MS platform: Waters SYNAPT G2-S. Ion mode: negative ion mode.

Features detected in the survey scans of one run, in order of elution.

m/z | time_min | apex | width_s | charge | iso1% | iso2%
173.057 | 0.77 | 3.8e3 | 12 | - | - | -
111.020 | 0.77 | 2.5e3 | 17 | - | - | -
146.046 | 0.77 | 2.2e3 | 12 | - | - | -
181.014 | 0.77 | 1.9e3 | 21 | - | - | -
381.085 | 0.77 | 9.5e2 | 25 | - | - | -
211.000 | 0.86 | 3.8e3 | 21 | - | - | -
200.056 | 0.86 | 3.4e3 | 14 | - | - | -
373.035 | 0.86 | 2.8e3 | 21 | - | - | -
338.048 | 0.86 | 2.8e3 | 26 | - | - | -
305.016 | 0.86 | 2.6e3 | 17 | - | - | -
601.126 | 0.86 | 2.0e3 | 14 | - | - | -
208.027 | 0.86 | 2.0e3 | 38 | - | - | -
189.039 | 0.86 | 2.0e3 | 26 | - | - | -
171.006 | 0.86 | 1.9e3 | 17 | - | - | -
497.106 | 0.86 | 1.8e3 | 17 | - | - | -
219.050 | 0.86 | 1.3e3 | 17 | - | - | -
106.981 | 0.86 | 1.2e3 | 30 | - | - | -
296.006 | 0.86 | 1.1e3 | 21 | - | - | -
182.012 | 0.86 | 9.2e2 | 25 | - | - | -
224.022 | 0.92 | 3.4e3 | 21 | - | - | -
124.040 | 0.92 | 2.0e3 | 17 | - | - | -
259.013 | 0.92 | 1.8e3 | 33 | - | - | -
254.032 | 0.92 | 1.6e3 | 30 | - | - | -
298.022 | 0.92 | 1.5e3 | 25 | - | - | -
424.044 | 1.00 | 4.7e3 | 12 | - | - | -
629.043 | 1.00 | 3.2e3 | 25 | - | - | -
172.061 | 1.00 | 2.6e3 | 38 | - | - | -
190.964 | 1.00 | 2.6e3 | 17 | - | - | -
217.033 | 1.00 | 2.5e3 | 26 | - | - | -
287.038 | 1.00 | 2.1e3 | 29 | - | - | -
346.051 | 1.00 | 2.1e3 | 16 | - | - | -
310.966 | 1.00 | 1.7e3 | 21 | - | - | -
295.057 | 1.00 | 1.6e3 | 12 | - | - | -
199.024 | 1.00 | 1.5e3 | 21 | - | - | -
191.000 | 1.00 | 1.0e3 | 17 | - | - | -
165.020 | 1.06 | 3.0e3 | 26 | - | - | -
387.013 | 1.06 | 2.1e3 | 21 | - | - | -
206.995 | 1.12 | 3.1e3 | 17 | - | - | -
337.074 | 1.12 | 3.0e3 | 29 | - | - | -
107.050 | 1.12 | 1.4e3 | 24 | - | - | -
406.043 | 1.12 | 1.4e3 | 12 | - | - | -
341.895 | 1.12 | 1.1e3 | 17 | - | - | -
205.070 | 1.12 | 6.6e2 | 21 | - | - | -
247.838 | 1.20 | 4.5e3 | 34 | - | - | -
383.115 | 1.20 | 3.9e3 | 26 | - | - | -
142.051 | 1.20 | 2.8e3 | 21 | - | - | -
130.087 | 1.20 | 2.4e3 | 13 | - | - | -
345.803 | 1.20 | 8.7e2 | 29 | - | - | -
182.045 | 1.26 | 4.4e3 | 12 | - | - | -
289.054 | 1.26 | 4.3e3 | 17 | - | - | -
141.019 | 1.26 | 3.6e3 | 34 | - | - | -
155.034 | 1.26 | 3.2e3 | 17 | - | - | -
304.047 | 1.26 | 2.7e3 | 21 | - | - | -
266.031 | 1.26 | 2.5e3 | 21 | - | - | -
561.067 | 1.26 | 2.4e3 | 22 | - | - | -
450.788 | 1.26 | 1.7e3 | 24 | - | - | -
643.129 | 1.26 | 1.4e3 | 17 | - | - | -
314.875 | 1.26 | 1.1e3 | 34 | - | - | -
343.911 | 1.26 | 1.1e3 | 17 | - | - | -
515.821 | 1.26 | 9.9e2 | 17 | - | - | -
292.892 | 1.26 | 8.5e2 | 29 | - | - | -
352.828 | 1.35 | 4.4e3 | 29 | - | - | -
274.000 | 1.35 | 4.3e3 | 12 | - | - | -
258.006 | 1.35 | 3.8e3 | 13 | - | - | -
283.066 | 1.35 | 3.8e3 | 22 | - | - | -
428.039 | 1.35 | 3.7e3 | 25 | - | - | -
763.170 | 1.35 | 3.3e3 | 38 | 1 | 30 | -
314.862 | 1.35 | 3.2e3 | 25 | - | - | -
244.081 | 1.35 | 3.1e3 | 33 | - | - | -
294.025 | 1.35 | 2.9e3 | 17 | - | - | -
611.035 | 1.35 | 2.9e3 | 17 | - | - | -
234.879 | 1.35 | 2.0e3 | 34 | - | - | -
368.802 | 1.35 | 1.3e3 | 24 | - | - | -
354.825 | 1.35 | 1.1e3 | 17 | - | - | -
254.855 | 1.35 | 1.1e3 | 20 | - | - | -
338.852 | 1.35 | 1.0e3 | 24 | - | - | -
152.917 | 1.35 | 8.7e2 | 34 | - | - | -
316.859 | 1.35 | 8.5e2 | 20 | - | - | -
466.762 | 1.35 | 7.0e2 | 17 | - | - | -
278.878 | 1.35 | 5.9e2 | 20 | - | - | -
472.776 | 1.41 | 4.7e3 | 24 | - | - | -
511.069 | 1.41 | 3.1e3 | 20 | - | - | -
436.974 | 1.41 | 2.7e3 | 16 | - | - | -
488.748 | 1.41 | 2.4e3 | 24 | - | - | -
439.071 | 1.41 | 2.1e3 | 41 | - | - | -
108.046 | 1.41 | 2.1e3 | 33 | - | - | -
601.121 | 1.41 | 1.9e3 | 41 | - | - | -
592.723 | 1.41 | 1.7e3 | 20 | - | - | -
608.695 | 1.41 | 1.6e3 | 17 | - | - | -
217.908 | 1.41 | 1.1e3 | 24 | - | - | -
490.746 | 1.41 | 1.1e3 | 20 | - | - | -
358.837 | 1.41 | 9.4e2 | 29 | - | - | -
389.766 | 1.41 | 8.9e2 | 25 | - | - | -
238.878 | 1.41 | 8.9e2 | 20 | - | - | -
339.197 | 1.41 | 6.4e2 | 29 | - | - | -
195.051 | 1.49 | 4.6e3 | 16 | - | - | -
456.802 | 1.49 | 3.1e3 | 29 | - | - | -
116.928 | 1.49 | 1.6e3 | 42 | - | - | -
374.811 | 1.49 | 1.3e3 | 25 | - | - | -
474.772 | 1.49 | 1.2e3 | 20 | - | - | -
367.785 | 1.49 | 1.2e3 | 24 | - | - | -
270.827 | 1.49 | 1.1e3 | 29 | - | - | -
238.890 | 1.49 | 9.5e2 | 20 | - | - | -
405.741 | 1.49 | 9.2e2 | 20 | - | - | -
346.810 | 1.49 | 8.2e2 | 24 | - | - | -
383.758 | 1.49 | 6.4e2 | 25 | - | - | -
458.798 | 1.49 | 6.2e2 | 17 | - | - | -
173.045 | 1.55 | 3.9e3 | 20 | - | - | -
463.099 | 1.55 | 3.2e3 | 29 | - | - | -
151.004 | 1.55 | 1.3e3 | 16 | - | - | -
134.895 | 1.55 | 1.2e3 | 29 | - | - | -
196.885 | 1.55 | 1.1e3 | 34 | - | - | -
287.829 | 1.55 | 9.8e2 | 29 | - | - | -
168.890 | 1.55 | 9.7e2 | 34 | - | - | -
494.757 | 1.55 | 6.9e2 | 16 | - | - | -
179.882 | 1.55 | 6.5e2 | 20 | - | - | -
180.912 | 1.55 | 6.4e2 | 24 | - | - | -
248.845 | 1.55 | 6.1e2 | 24 | - | - | -
559.053 | 1.61 | 2.4e3 | 17 | - | - | -
461.088 | 1.61 | 2.3e3 | 29 | - | - | -
466.056 | 1.61 | 2.3e3 | 21 | - | - | -
382.113 | 1.61 | 2.0e3 | 20 | - | - | -
178.054 | 1.61 | 1.9e3 | 21 | - | - | -
311.166 | 1.61 | 7.4e2 | 41 | - | - | -
191.056 | 1.69 | 3.4e3 | 33 | - | - | -
184.061 | 1.69 | 2.4e3 | 21 | - | - | -
289.055 | 1.75 | 3.7e3 | 21 | - | - | -
309.117 | 1.75 | 3.4e3 | 46 | - | - | -
244.081 | 1.75 | 3.0e3 | 17 | - | - | -
283.042 | 1.75 | 2.8e3 | 21 | - | - | -
234.043 | 1.75 | 1.7e3 | 14 | - | - | -
347.143 | 1.75 | 1.7e3 | 17 | - | - | -
293.084 | 1.75 | 1.5e3 | 26 | - | - | -
276.017 | 1.75 | 1.1e3 | 46 | - | - | -
250.074 | 1.83 | 4.2e3 | 38 | - | - | -
329.048 | 1.83 | 3.4e3 | 21 | - | - | -
282.991 | 1.83 | 3.3e3 | 12 | - | - | -
345.079 | 1.83 | 3.1e3 | 22 | - | - | -
200.092 | 1.83 | 2.9e3 | 26 | - | - | -
147.030 | 1.83 | 2.6e3 | 42 | - | - | -
377.105 | 1.83 | 2.5e3 | 17 | - | - | -
393.046 | 1.83 | 2.2e3 | 29 | - | - | -
292.048 | 1.83 | 2.1e3 | 33 | - | - | -
343.064 | 1.83 | 2.0e3 | 22 | - | - | -
164.036 | 1.83 | 1.8e3 | 29 | - | - | -
349.110 | 1.83 | 1.8e3 | 17 | - | - | -
332.041 | 1.98 | 3.5e3 | 18 | - | - | -
216.087 | 1.98 | 3.0e3 | 21 | - | - | -
316.047 | 1.98 | 2.2e3 | 35 | - | - | -
209.030 | 2.04 | 3.0e3 | 25 | - | - | -
233.102 | 2.04 | 2.6e3 | 18 | - | - | -
448.089 | 2.04 | 1.9e3 | 30 | - | - | -
209.045 | 2.10 | 4.7e3 | 35 | - | - | -
369.025 | 2.10 | 3.0e3 | 55 | - | - | -
561.047 | 2.19 | 3.1e3 | 34 | - | - | -
239.056 | 2.25 | 4.5e3 | 34 | - | - | -
391.156 | 2.25 | 4.2e3 | 39 | - | - | -
176.028 | 2.25 | 4.1e3 | 43 | - | - | -
291.106 | 2.25 | 3.3e3 | 43 | - | - | -
383.006 | 2.25 | 2.6e3 | 35 | - | - | -
274.073 | 2.25 | 2.2e3 | 35 | - | - | -
203.092 | 2.33 | 3.8e3 | 21 | - | - | -
277.037 | 2.33 | 2.5e3 | 30 | - | - | -
255.122 | 2.33 | 2.4e3 | 63 | - | - | -
433.165 | 2.33 | 2.2e3 | 30 | - | - | -
523.138 | 2.40 | 3.6e3 | 47 | - | - | -
285.132 | 2.48 | 3.6e3 | 35 | - | - | -
303.071 | 2.48 | 3.5e3 | 35 | - | - | -
362.124 | 2.48 | 3.5e3 | 18 | - | - | -
205.978 | 2.48 | 3.4e3 | 16 | - | - | -
691.105 | 2.48 | 3.3e3 | 30 | - | - | -
443.186 | 2.48 | 3.1e3 | 51 | - | - | -
543.075 | 2.54 | 3.6e3 | 34 | - | - | -
194.927 | 2.54 | 1.4e3 | 35 | - | - | -
497.126 | 2.60 | 4.7e3 | 21 | - | - | -
425.048 | 2.60 | 3.9e3 | 39 | - | - | -
284.030 | 2.60 | 3.4e3 | 38 | - | - | -
343.136 | 2.60 | 3.3e3 | 38 | - | - | -
261.133 | 2.69 | 3.8e3 | 30 | - | - | -
254.102 | 2.69 | 3.0e3 | 30 | - | - | -
237.078 | 2.69 | 1.7e3 | 30 | - | - | -
231.014 | 2.75 | 4.2e3 | 17 | - | - | -
257.138 | 2.75 | 1.6e3 | 38 | - | - | -
262.985 | 2.83 | 4.0e3 | 33 | - | - | -
519.107 | 2.83 | 2.9e3 | 68 | - | - | -
213.975 | 2.83 | 2.5e3 | 30 | - | - | -
301.163 | 2.83 | 2.4e3 | 59 | - | - | -
313.163 | 2.83 | 1.9e3 | 46 | - | - | -
343.100 | 2.83 | 1.9e3 | 38 | - | - | -
395.024 | 2.83 | 1.9e3 | 80 | - | - | -
283.153 | 2.89 | 4.8e3 | 21 | - | - | -
441.171 | 2.89 | 4.3e3 | 72 | - | - | -
447.218 | 2.89 | 3.9e3 | 56 | - | - | -
461.067 | 2.89 | 3.2e3 | 60 | - | - | -
173.997 | 2.89 | 2.9e3 | 25 | - | - | -
445.202 | 2.89 | 2.4e3 | 51 | - | - | -
270.990 | 2.89 | 1.9e3 | 25 | - | - | -
427.156 | 2.89 | 1.4e3 | 55 | - | - | -
225.054 | 2.97 | 4.6e3 | 47 | - | - | -
283.116 | 2.97 | 2.9e3 | 30 | - | - | -
